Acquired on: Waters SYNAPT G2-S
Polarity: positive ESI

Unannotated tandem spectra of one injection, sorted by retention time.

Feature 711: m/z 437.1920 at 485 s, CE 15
"mass/charge","Int."
"303.120","2"
"437.193","100"

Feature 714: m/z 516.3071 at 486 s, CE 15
"mass/charge","Int."
"95.087","45"
"105.069","25"
"145.104","51"
"148.005","33"
"159.115","26"
"176.106","34"
"181.155","36"
"184.071","36"
"189.025","27"
"191.001","100"
"195.005","31"
"209.015","51"
"235.151","27"
"236.141","29"
"260.094","26"
"261.025","28"
"325.883","43"
"358.137","42"
"372.274","26"
"377.051","26"
"464.282","47"
"465.202","26"
"471.119","31"
"473.125","49"
"477.261","72"
"484.256","27"
"500.219","29"
"500.242","28"

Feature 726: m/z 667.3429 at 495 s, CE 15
"mass/charge","Int."
"78.105","20"
"86.095","16"
"104.109","22"
"105.071","14"
"132.044","16"
"152.905","14"
"162.949","20"
"184.075","100"
"196.128","16"
"201.162","19"
"256.310","30"
"283.023","22"
"286.991","28"
"288.986","19"
"290.190","16"
"345.168","39"
"346.168","18"
"355.229","19"
"404.231","17"
"407.234","17"
"439.894","18"
"457.280","21"
"465.229","15"
"490.336","38"
"497.294","21"
"565.097","23"
"569.341","31"
"587.348","20"

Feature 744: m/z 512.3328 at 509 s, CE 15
"mass/charge","Int."
"104.107","19"
"146.982","5"
"311.258","13"
"457.232","100"

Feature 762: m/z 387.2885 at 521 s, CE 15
"mass/charge","Int."
"93.070","75"
"95.084","54"
"117.067","47"
"122.974","72"
"131.084","84"
"136.024","51"
"145.068","85"
"148.076","66"
"149.019","45"
"149.025","67"
"151.076","47"
"163.003","46"
"165.055","49"
"166.999","65"
"168.085","57"
"177.018","60"
"177.056","100"
"184.074","88"
"185.918","51"
"200.969","63"
"215.178","87"
"219.118","62"
"233.212","60"
"256.026","62"
"264.272","71"
"327.253","65"
"369.286","50"
"387.286","60"

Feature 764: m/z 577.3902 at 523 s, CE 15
"mass/charge","Int."
"184.073","1"
"577.390","100"

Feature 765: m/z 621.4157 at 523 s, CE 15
"mass/charge","Int."
"621.416","100"

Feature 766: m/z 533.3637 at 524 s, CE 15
"mass/charge","Int."
"533.364","100"

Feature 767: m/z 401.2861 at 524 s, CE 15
"mass/charge","Int."
"401.286","100"

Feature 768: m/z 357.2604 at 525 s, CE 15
"mass/charge","Int."
"357.261","100"

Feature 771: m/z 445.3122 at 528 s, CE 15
"mass/charge","Int."
"445.313","100"

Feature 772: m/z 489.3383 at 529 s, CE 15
"mass/charge","Int."
"131.049","1"
"184.073","1"
"274.079","1"
"293.033","1"
"319.269","1"
"337.317","1"
"339.291","1"
"437.014","1"
"489.338","100"

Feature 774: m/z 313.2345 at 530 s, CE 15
"mass/charge","Int."
"97.962","3"
"99.011","3"
"100.076","3"
"128.063","3"
"133.101","3"
"148.908","4"
"148.993","7"
"155.068","3"
"167.084","4"
"181.926","3"
"182.025","7"
"187.004","4"
"188.011","6"
"193.020","3"
"214.029","3"
"216.021","3"
"231.057","3"
"241.033","3"
"241.123","4"
"243.065","3"
"244.081","3"
"253.108","4"
"255.082","3"
"258.106","3"
"300.101","5"
"302.121","3"
"306.363","3"
"313.235","100"

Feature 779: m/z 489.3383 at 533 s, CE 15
"mass/charge","Int."
"86.099","1"
"104.105","1"
"105.072","1"
"117.067","1"
"132.087","1"
"145.105","1"
"212.154","1"
"212.999","1"
"278.115","1"
"321.252","1"
"414.652","1"
"417.718","1"
"447.243","1"
"489.339","100"

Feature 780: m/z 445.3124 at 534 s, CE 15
"mass/charge","Int."
"132.069","1"
"134.007","1"
"134.907","1"
"165.048","3"
"168.082","1"
"184.074","1"
"185.944","1"
"230.095","1"
"253.194","1"
"337.024","1"
"393.082","1"
"428.444","1"
"431.204","1"
"445.313","100"

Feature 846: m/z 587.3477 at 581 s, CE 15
"mass/charge","Int."
"83.086","4"
"104.106","3"
"115.087","3"
"120.967","3"
"184.077","5"
"259.038","8"
"264.269","3"
"301.297","5"
"335.089","4"
"341.301","4"
"341.310","5"
"447.309","23"
"448.317","5"
"449.332","4"
"450.289","4"
"457.276","7"
"457.290","8"
"489.895","3"
"527.309","4"
"529.258","5"
"529.352","5"
"531.271","4"
"545.280","9"
"546.290","7"
"554.367","5"
"569.338","7"
"587.341","76"
"587.351","100"

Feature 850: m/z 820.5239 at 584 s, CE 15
"mass/charge","Int."
"86.097","17"
"125.001","6"
"184.074","100"
"185.075","7"
"637.452","5"
"761.450","55"
"762.453","30"
"763.455","10"
"820.514","42"
"820.529","60"

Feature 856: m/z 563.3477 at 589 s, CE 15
"mass/charge","Int."
"85.028","6"
"104.108","6"
"124.076","4"
"184.072","11"
"184.077","3"
"425.325","100"
"426.330","11"
"431.221","9"
"433.276","4"
"445.241","11"
"446.236","5"
"489.227","6"
"490.236","7"
"491.232","5"
"503.237","5"
"503.255","11"
"504.251","32"
"504.261","10"
"505.256","10"
"563.349","87"

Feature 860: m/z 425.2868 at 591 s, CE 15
"mass/charge","Int."
"61.069","1"
"83.928","1"
"86.001","1"
"96.016","3"
"113.101","1"
"114.931","1"
"125.977","1"
"135.176","1"
"152.087","1"
"154.086","1"
"164.096","1"
"164.103","1"
"202.111","1"
"208.929","1"
"215.816","1"
"217.016","1"
"225.134","1"
"246.977","1"
"307.267","2"
"315.118","3"
"317.090","1"
"317.348","1"
"331.264","1"
"337.873","1"
"387.271","1"
"388.723","1"
"407.986","1"
"425.286","100"

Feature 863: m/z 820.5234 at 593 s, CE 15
"mass/charge","Int."
"86.096","8"
"125.001","7"
"162.956","3"
"184.074","73"
"599.497","3"
"637.434","3"
"637.449","11"
"638.462","5"
"639.453","2"
"761.449","60"
"762.452","31"
"762.466","9"
"763.437","3"
"763.456","10"
"763.467","5"
"764.466","3"
"820.525","100"

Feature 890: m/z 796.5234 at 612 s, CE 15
"mass/charge","Int."
"86.096","5"
"125.000","2"
"184.074","24"
"430.474","2"
"575.505","4"
"576.501","2"
"613.455","3"
"614.456","3"
"737.450","59"
"738.456","26"
"739.454","16"
"740.445","3"
"758.563","8"
"780.538","2"
"796.522","100"

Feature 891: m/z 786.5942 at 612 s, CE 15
"mass/charge","Int."
"86.097","10"
"125.001","7"
"184.074","100"
"185.075","7"
"185.081","4"
"786.590","14"

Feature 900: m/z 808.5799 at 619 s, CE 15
"mass/charge","Int."
"86.097","10"
"146.981","29"
"184.074","97"
"525.356","9"
"539.366","7"
"602.522","19"
"603.524","12"
"603.537","7"
"623.498","20"
"624.501","76"
"625.446","6"
"625.495","14"
"625.510","53"
"626.510","6"
"626.525","8"
"626.588","6"
"627.533","7"
"747.489","6"
"748.494","55"
"748.511","11"
"749.499","26"
"749.515","12"
"750.499","9"
"750.513","7"
"751.449","7"
"806.561","7"
"808.575","100"
"808.592","29"

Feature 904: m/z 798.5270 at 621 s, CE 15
"mass/charge","Int."
"86.095","4"
"184.072","33"
"299.752","3"
"523.001","3"
"555.386","3"
"575.499","5"
"575.513","3"
"576.507","9"
"597.477","4"
"614.454","7"
"646.983","3"
"703.787","4"
"735.151","3"
"737.435","5"
"737.450","7"
"738.437","15"
"738.454","54"
"739.446","37"
"739.464","21"
"739.479","5"
"740.443","5"
"740.454","9"
"740.756","3"
"741.458","5"
"793.965","4"
"796.525","16"
"796.539","3"
"798.528","100"

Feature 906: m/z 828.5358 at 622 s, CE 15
"mass/charge","Int."
"86.097","19"
"105.069","7"
"125.001","13"
"146.981","7"
"184.074","89"
"224.150","6"
"261.012","6"
"367.281","11"
"376.114","8"
"557.377","20"
"557.394","7"
"558.385","9"
"559.392","7"
"613.344","6"
"627.460","7"
"645.469","16"
"645.482","12"
"647.502","8"
"681.375","20"
"691.681","8"
"739.401","7"
"740.404","7"
"740.450","10"
"769.463","32"
"770.440","13"
"770.473","13"
"827.008","8"
"828.534","100"

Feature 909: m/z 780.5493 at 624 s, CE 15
"mass/charge","Int."
"86.097","3"
"146.983","7"
"184.073","10"
"465.238","2"
"575.503","19"
"576.498","3"
"576.511","5"
"597.482","48"
"598.488","17"
"599.485","2"
"599.498","3"
"721.476","38"
"722.479","17"
"723.486","4"
"780.549","100"

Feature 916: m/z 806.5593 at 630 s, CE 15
"mass/charge","Int."
"86.097","10"
"125.000","6"
"184.073","100"
"185.078","6"
"597.485","3"
"601.520","7"
"602.521","3"
"623.501","16"
"624.504","7"
"625.511","5"
"747.480","5"
"747.505","6"
"748.492","9"
"749.518","3"
"750.508","4"
"780.558","4"
"806.560","61"

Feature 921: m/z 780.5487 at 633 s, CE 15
"mass/charge","Int."
"86.097","2"
"146.983","8"
"184.074","18"
"465.237","4"
"575.505","13"
"576.504","5"
"597.482","60"
"598.489","20"
"599.478","2"
"599.493","7"
"721.475","33"
"722.480","18"
"723.493","2"
"780.549","100"

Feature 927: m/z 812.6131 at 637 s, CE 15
"mass/charge","Int."
"86.095","4"
"125.001","6"
"184.073","100"
"185.078","5"
"629.475","6"
"812.618","4"

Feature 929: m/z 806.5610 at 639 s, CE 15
"mass/charge","Int."
"86.097","16"
"121.101","4"
"125.000","9"
"184.074","100"
"533.332","4"
"550.318","4"
"598.264","4"
"601.522","7"
"602.517","9"
"603.529","4"
"623.499","35"
"623.510","11"
"624.501","9"
"624.511","4"
"625.512","12"
"626.519","5"
"668.455","5"
"723.473","4"
"739.411","5"
"747.462","4"
"747.481","18"
"747.497","11"
"748.492","9"
"748.512","4"
"749.512","10"
"773.493","4"
"780.542","4"
"806.562","75"

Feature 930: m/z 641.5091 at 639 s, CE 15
"mass/charge","Int."
"121.102","1"
"134.851","1"
"190.095","1"
"313.299","1"
"339.285","1"
"340.302","1"
"358.189","1"
"359.256","1"
"414.808","1"
"428.452","1"
"442.753","1"
"459.321","1"
"461.405","1"
"465.304","1"
"477.690","1"
"490.901","1"
"504.554","1"
"517.764","1"
"528.603","1"
"561.403","1"
"562.219","1"
"573.797","1"
"583.404","1"
"598.809","1"
"624.814","2"
"626.403","1"
"630.772","1"
"641.510","100"

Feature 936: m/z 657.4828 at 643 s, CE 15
"mass/charge","Int."
"111.043","8"
"174.102","11"
"184.075","26"
"193.188","12"
"197.082","14"
"201.159","6"
"203.108","24"
"263.206","26"
"263.963","10"
"263.972","6"
"352.012","6"
"373.755","6"
"396.322","6"
"417.299","13"
"483.781","10"
"491.343","11"
"491.651","8"
"499.423","9"
"505.312","16"
"512.653","13"
"518.396","10"
"574.376","8"
"599.505","8"
"607.218","14"
"622.773","7"
"641.522","7"
"649.234","8"
"657.485","100"

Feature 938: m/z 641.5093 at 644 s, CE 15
"mass/charge","Int."
"56.982","1"
"71.988","1"
"111.121","1"
"135.116","1"
"202.121","1"
"253.910","1"
"322.657","1"
"335.689","2"
"339.290","2"
"339.697","1"
"361.344","1"
"367.205","1"
"433.666","2"
"460.949","1"
"461.545","1"
"465.281","1"
"476.238","1"
"480.247","1"
"487.084","1"
"487.997","2"
"547.367","1"
"567.574","1"
"569.430","1"
"589.934","2"
"596.311","1"
"627.867","1"
"637.559","1"
"641.509","100"

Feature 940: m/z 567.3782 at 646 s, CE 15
"mass/charge","Int."
"184.073","94"
"190.123","21"
"199.045","27"
"225.149","28"
"253.273","100"
"264.267","25"
"314.292","20"
"376.182","30"
"395.336","70"
"441.365","31"
"484.272","44"
"567.380","42"

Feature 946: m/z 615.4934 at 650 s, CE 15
"mass/charge","Int."
"144.017","1"
"201.165","1"
"227.178","1"
"303.228","1"
"307.148","1"
"313.279","1"
"314.085","1"
"314.279","1"
"335.257","1"
"337.273","2"
"361.279","1"
"417.386","1"
"446.081","1"
"455.103","1"
"459.176","1"
"461.095","1"
"473.734","1"
"475.828","1"
"490.696","1"
"518.841","1"
"533.890","1"
"547.268","1"
"556.975","1"
"558.038","1"
"573.622","1"
"573.685","1"
"584.931","1"
"615.493","100"

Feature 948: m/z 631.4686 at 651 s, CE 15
"mass/charge","Int."
"71.970","6"
"90.978","6"
"109.103","9"
"155.013","5"
"156.065","9"
"177.088","10"
"184.073","5"
"191.110","6"
"232.141","6"
"300.887","8"
"314.178","20"
"367.209","8"
"419.185","5"
"451.339","12"
"475.334","9"
"476.829","8"
"500.278","19"
"509.209","7"
"510.734","5"
"514.862","12"
"561.315","12"
"567.387","12"
"575.389","5"
"583.396","9"
"603.486","14"
"613.435","5"
"631.464","100"

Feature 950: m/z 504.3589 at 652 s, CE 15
"mass/charge","Int."
"114.079","10"
"235.052","80"
"239.904","10"
"240.026","13"
"255.144","10"
"257.160","11"
"270.007","10"
"291.105","30"
"291.116","65"
"300.811","11"
"305.201","17"
"313.820","13"
"347.176","100"
"347.225","10"
"348.174","17"
"348.185","18"
"352.995","10"
"372.852","16"
"403.227","11"
"403.240","40"
"431.172","13"
"444.700","12"
"459.300","36"
"459.310","12"
"460.308","16"
"467.121","10"
"477.825","10"
"504.366","10"

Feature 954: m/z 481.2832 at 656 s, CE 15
"mass/charge","Int."
"309.886","47"
"349.173","81"
"355.138","100"
"355.264","47"
"440.810","33"
"463.247","35"

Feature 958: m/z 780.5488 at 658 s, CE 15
"mass/charge","Int."
"86.096","6"
"124.999","10"
"146.983","21"
"184.074","100"
"311.339","4"
"466.243","11"
"483.811","6"
"575.508","30"
"576.500","7"
"576.514","7"
"597.476","31"
"597.489","50"
"598.488","15"
"598.502","5"
"599.459","8"
"599.489","5"
"599.500","5"
"600.498","9"
"623.439","4"
"659.439","4"
"659.468","9"
"685.905","5"
"721.451","6"
"721.474","53"
"722.478","36"
"723.489","27"
"780.542","88"
"780.557","56"

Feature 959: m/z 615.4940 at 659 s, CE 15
"mass/charge","Int."
"50.968","4"
"121.930","3"
"292.345","3"
"313.273","4"
"314.173","4"
"314.825","5"
"315.190","3"
"318.375","4"
"320.062","6"
"359.216","4"
"417.725","4"
"443.469","5"
"468.095","3"
"471.007","4"
"488.996","3"
"490.397","6"
"499.031","4"
"500.700","3"
"514.009","3"
"538.083","6"
"549.445","5"
"559.242","5"
"560.952","3"
"581.669","4"
"594.105","10"
"600.367","4"
"605.539","5"
"615.492","100"

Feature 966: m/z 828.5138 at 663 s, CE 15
"mass/charge","Int."
"86.096","7"
"184.074","30"
"320.064","8"
"440.874","5"
"457.207","8"
"516.277","6"
"516.288","10"
"557.366","15"
"588.302","6"
"645.450","14"
"647.451","5"
"681.354","46"
"682.352","7"
"682.382","6"
"683.351","8"
"703.215","5"
"740.417","26"
"740.430","39"
"741.430","30"
"741.450","5"
"751.426","12"
"769.430","12"
"769.448","27"
"769.469","5"
"770.443","12"
"770.467","6"
"811.515","8"
"828.511","100"

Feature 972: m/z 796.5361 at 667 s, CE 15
"mass/charge","Int."
"86.095","4"
"124.998","7"
"184.075","100"
"482.072","5"
"501.316","4"
"597.445","3"
"611.469","5"
"613.481","6"
"737.436","4"
"737.459","11"
"738.447","8"
"747.157","3"
"780.558","6"
"782.698","4"
"796.543","14"

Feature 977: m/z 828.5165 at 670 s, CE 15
"mass/charge","Int."
"86.096","12"
"125.000","13"
"162.956","4"
"184.074","100"
"185.074","5"
"320.068","4"
"345.868","3"
"393.096","3"
"499.213","3"
"516.289","3"
"531.049","3"
"557.352","5"
"557.376","3"
"645.442","4"
"645.468","5"
"681.354","8"
"682.363","4"
"740.416","12"
"740.441","7"
"741.429","7"
"753.441","4"
"769.427","10"
"770.434","3"
"770.451","3"
"780.546","4"
"797.533","4"
"811.510","8"
"828.513","30"

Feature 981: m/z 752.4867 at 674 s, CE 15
"mass/charge","Int."
"104.108","26"
"181.013","14"
"182.979","10"
"184.073","68"
"230.850","32"
"461.273","10"
"495.875","9"
"504.814","14"
"517.344","11"
"525.348","15"
"551.883","12"
"569.370","26"
"571.477","23"
"572.366","11"
"573.346","14"
"573.371","13"
"590.133","18"
"611.464","28"
"613.511","12"
"629.472","12"
"631.425","16"
"631.481","15"
"670.962","21"
"693.448","17"
"694.473","15"
"697.344","16"
"750.691","14"
"752.489","100"

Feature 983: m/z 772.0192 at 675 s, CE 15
"mass/charge","Int."
"86.095","3"
"86.098","4"
"125.001","4"
"184.073","100"
"185.080","3"
"756.547","6"
"756.563","6"
"757.551","5"

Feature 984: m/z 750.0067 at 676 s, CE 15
"mass/charge","Int."
"86.094","45"
"121.101","39"
"165.091","29"
"184.069","28"
"184.078","100"
"201.098","28"
"422.235","67"
"548.195","26"
"566.401","23"
"567.384","32"
"595.908","50"
"611.529","32"
"625.525","63"
"626.582","26"
"627.463","84"
"630.404","50"
"684.492","29"
"693.319","25"
"716.962","59"
"718.458","79"
"730.408","25"

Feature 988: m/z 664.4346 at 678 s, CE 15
"mass/charge","Int."
"119.137","4"
"136.082","7"
"160.887","4"
"161.069","4"
"161.132","7"
"184.068","5"
"194.146","4"
"195.902","4"
"201.904","5"
"286.192","11"
"315.124","7"
"339.103","4"
"401.267","9"
"401.675","5"
"460.445","4"
"484.997","4"
"491.652","5"
"495.265","6"
"541.377","5"
"552.341","5"
"572.350","18"
"601.502","7"
"604.427","5"
"620.701","12"
"633.262","7"
"646.424","4"
"660.407","8"
"664.427","100"

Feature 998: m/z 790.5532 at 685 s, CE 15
"mass/charge","Int."
"79.055","4"
"86.097","22"
"121.102","3"
"124.999","12"
"126.006","5"
"163.846","3"
"164.010","6"
"184.073","100"
"185.076","4"
"244.808","5"
"341.306","4"
"386.281","3"
"395.218","4"
"444.079","3"
"641.062","3"
"650.521","4"
"651.530","19"
"651.545","6"
"652.539","11"
"756.548","8"
"768.980","4"
"772.532","3"
"773.550","5"
"787.798","4"

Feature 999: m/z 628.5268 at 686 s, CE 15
"mass/charge","Int."
"81.072","10"
"82.065","12"
"99.942","17"
"125.003","18"
"139.840","10"
"189.162","13"
"221.118","14"
"230.130","39"
"238.849","11"
"303.931","11"
"369.352","14"
"371.362","11"
"379.216","11"
"383.001","17"
"385.327","11"
"388.273","11"
"408.676","12"
"422.967","11"
"445.295","15"
"456.712","11"
"482.829","12"
"539.286","12"
"572.384","10"
"605.378","13"
"611.427","100"
"611.461","12"
"612.416","10"
"612.437","13"

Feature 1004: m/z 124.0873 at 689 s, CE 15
"mass/charge","Int."
"58.070","71"
"58.086","28"
"74.102","17"
"75.073","29"
"77.883","30"
"81.907","18"
"81.962","18"
"83.061","18"
"89.121","24"
"93.972","30"
"97.084","41"
"105.029","62"
"108.144","100"
"109.888","33"
"114.839","27"
"120.038","18"
"121.131","32"
"124.086","30"
"124.090","48"

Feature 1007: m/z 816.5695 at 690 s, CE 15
"mass/charge","Int."
"125.001","5"
"184.073","100"
"185.078","5"
"214.245","4"
"495.366","4"
"525.819","4"
"591.403","5"
"608.430","4"
"616.061","4"
"618.466","4"
"633.433","4"
"635.476","6"
"635.496","6"
"673.523","6"
"675.522","3"
"675.534","3"
"693.490","4"
"712.150","5"
"741.468","3"
"747.959","5"
"757.422","6"
"759.464","7"
"782.548","4"
"782.572","6"
"784.575","4"
"798.566","12"
"800.576","5"
"816.567","8"
